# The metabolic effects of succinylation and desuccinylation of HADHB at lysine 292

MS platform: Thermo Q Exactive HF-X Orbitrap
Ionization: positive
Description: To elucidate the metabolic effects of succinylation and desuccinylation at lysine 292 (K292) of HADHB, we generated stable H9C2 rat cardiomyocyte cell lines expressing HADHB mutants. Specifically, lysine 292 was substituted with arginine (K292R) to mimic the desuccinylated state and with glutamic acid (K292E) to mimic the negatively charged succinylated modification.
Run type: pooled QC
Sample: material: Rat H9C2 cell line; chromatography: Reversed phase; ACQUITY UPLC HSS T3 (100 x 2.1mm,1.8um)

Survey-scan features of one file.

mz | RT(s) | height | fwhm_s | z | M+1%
401.286 | 420 | 3.9e8 | 8 | 1 | 20
445.312 | 420 | 2.9e8 | 6 | 1 | 30
357.260 | 420 | 1.9e8 | 10 | 1 | 20
417.259 | 420 | 5.2e7 | 10 | - | -
195.123 | 420 | 2.3e7 | 7 | - | -
239.149 | 420 | 1.8e7 | 6 | - | -
380.337 | 420 | 1.8e7 | 13 | 1 | 30
396.331 | 420 | 1.8e9 | 7 | 1 | 21
461.288 | 420 | 3.7e7 | 10 | 1 | 31
99.080 | 420 | 1.4e7 | 8 | - | -
99.084 | 420 | 1.3e7 | 7 | - | -
354.310 | 421 | 2.8e7 | 8 | - | -
468.392 | 421 | 1.8e7 | 9 | 1 | 31
424.362 | 422 | 2.6e7 | 10 | 1 | 26
338.340 | 422 | 1.5e7 | 7 | 1 | 29
418.263 | 422 | 1.0e7 | 10 | - | -
734.561 | 424 | 2.3e7 | 4 | - | -
670.545 | 425 | 2.5e7 | 7 | 1 | 36
746.555 | 425 | 1.0e7 | 8 | - | -
326.377 | 426 | 1.4e7 | 7 | 1 | 29
734.571 | 427 | 2.2e7 | 6 | - | -
674.504 | 429 | 3.5e7 | 4 | 1 | 28
718.523 | 429 | 1.7e7 | 5 | 1 | 51
124.087 | 429 | 1.4e7 | 4 | - | -
586.453 | 430 | 8.7e7 | 4 | 1 | 31
630.476 | 430 | 6.0e7 | 4 | 1 | 38
766.532 | 430 | 1.5e7 | 4 | - | -
542.423 | 431 | 9.0e7 | 4 | 1 | 31
722.507 | 431 | 2.5e7 | 5 | - | -
498.401 | 432 | 1.2e8 | 4 | 1 | 16
454.375 | 432 | 1.2e8 | 3 | 1 | 27
634.454 | 432 | 5.4e7 | 4 | 1 | 40
410.346 | 432 | 5.0e7 | 4 | 1 | 22
459.326 | 432 | 4.2e7 | 4 | 1 | 24
678.480 | 432 | 3.7e7 | 5 | 1 | 41
503.351 | 432 | 3.2e7 | 3 | 1 | 29
415.302 | 432 | 1.9e7 | 4 | 1 | 23
590.429 | 432 | 5.9e7 | 5 | - | -
546.398 | 432 | 5.6e7 | 5 | - | -
595.381 | 432 | 1.4e7 | 4 | 1 | 34
